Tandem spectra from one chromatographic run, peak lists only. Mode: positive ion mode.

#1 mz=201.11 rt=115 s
# mz, RelativeIntensity
110.9188, 6
113.0380, 4
126.8561, 4
128.8629, 46
141.0278, 16
155.1595, 12
156.1071, 7
159.0620, 7
159.8964, 28
172.9672, 14
183.0598, 100
184.0131, 5

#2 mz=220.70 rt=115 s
# mz, RelativeIntensity
135.9241, 7
146.9194, 8
149.9568, 7
160.0860, 8
160.9707, 10
161.9916, 7
163.1100, 10
174.0413, 11
175.0458, 28
176.0638, 16
177.0753, 15
178.0050, 21
179.0378, 24
192.1382, 16
192.9632, 32
201.9919, 99
203.0161, 100
204.1125, 13

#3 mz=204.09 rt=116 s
# mz, RelativeIntensity
125.9856, 65
138.0154, 14
143.9271, 5
158.1190, 4
162.0391, 8
168.0022, 52
172.1141, 7
174.1430, 18
176.0723, 13
185.9399, 100

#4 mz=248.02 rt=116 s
# mz, RelativeIntensity
117.8820, 6
132.8471, 13
162.1882, 7
170.1424, 6
187.1657, 7
188.0712, 7
189.0469, 7
202.0900, 19
203.1335, 8
205.9595, 18
206.8338, 9
211.0489, 7
217.9169, 9
218.9883, 10
220.0044, 17
229.0897, 45
230.1128, 100
230.8143, 24

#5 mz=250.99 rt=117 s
# mz, RelativeIntensity
176.1293, 4
177.1768, 4
189.1908, 4
191.0993, 10
204.1390, 11
205.0207, 10
206.0031, 5
207.1243, 9
209.0840, 7
209.8986, 100
214.0090, 4
215.1337, 7
219.0775, 5
222.2029, 7
227.9022, 5
232.0528, 28
232.9802, 61
234.0390, 6

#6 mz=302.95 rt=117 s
# mz, RelativeIntensity
242.1967, 6
257.1490, 6
259.1754, 4
261.8662, 100
267.0673, 7
279.7979, 6
284.1758, 18
285.1120, 36

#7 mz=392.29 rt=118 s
# mz, RelativeIntensity
149.0214, 61
150.0470, 25
167.0597, 7
232.1508, 6
258.0938, 7
260.2743, 7
277.3157, 8
279.9503, 16
292.0432, 9
311.8208, 7
320.0941, 6
345.9997, 15
348.1385, 18
349.0771, 15
356.1809, 9
359.3906, 7
374.1220, 100
375.0552, 47

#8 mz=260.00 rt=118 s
# mz, RelativeIntensity
143.8536, 8
147.1784, 7
180.0851, 7
186.1246, 8
199.1024, 15
201.0989, 7
202.2117, 9
213.0814, 13
214.1784, 17
215.2617, 7
217.0755, 9
218.2051, 17
218.8027, 84
231.1895, 7
232.0270, 11
240.9886, 52
242.0570, 100
242.9478, 22

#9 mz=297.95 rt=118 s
# mz, RelativeIntensity
205.1737, 8
218.1518, 8
234.0412, 10
237.0541, 10
238.1050, 32
251.1305, 10
252.1716, 18
254.1212, 13
254.8834, 8
256.8842, 31
261.1076, 11
262.0326, 14
262.9919, 8
269.0804, 23
269.8127, 7
279.0735, 77
280.1462, 100
281.0871, 13

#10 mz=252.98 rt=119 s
# mz, RelativeIntensity
190.1285, 7
191.9690, 14
193.1507, 6
196.9928, 18
206.0386, 7
207.1091, 20
208.1270, 12
208.9622, 12
211.0844, 5
211.8595, 15
216.1394, 6
217.1979, 6
224.0991, 6
225.1212, 10
234.0423, 35
235.0827, 100
235.8368, 63
243.8395, 6

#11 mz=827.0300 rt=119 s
# mz, RelativeIntensity
446.2794, 21
507.4052, 11
518.9043, 31
522.3373, 11
561.4515, 11
693.6032, 12
711.3849, 13
729.5365, 19
746.7887, 27
748.4822, 11
754.0177, 14
778.1037, 32
787.2569, 18
797.0463, 21
802.6803, 35
803.8521, 34
808.1982, 44
809.1703, 100

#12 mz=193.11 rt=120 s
# mz, RelativeIntensity
116.0646, 5
118.9975, 4
124.9521, 5
136.9495, 8
147.0271, 12
150.0972, 5
150.9085, 22
165.0776, 13
174.1028, 6
175.0548, 100
176.0516, 9
177.2275, 5
184.1460, 7

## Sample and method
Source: Ircinia campana
Acquired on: 7T LTQ FT Ultra, Thermo Fisher Scientific
Study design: Dissolved organic matter in reef seawater was profiled to test how sponge metabolism changes its composition. Seawater entering (inhalant) and exiting (exhalent) two Caribbean sponge species was compared with off reef seawater.
Sample: method: reverse phase LC, positive ESI, FT-ICR; treatment: exhalent seawater; setting: near-shore hard bottom reef; material: seawater dissolved organic matter extract
Dataset: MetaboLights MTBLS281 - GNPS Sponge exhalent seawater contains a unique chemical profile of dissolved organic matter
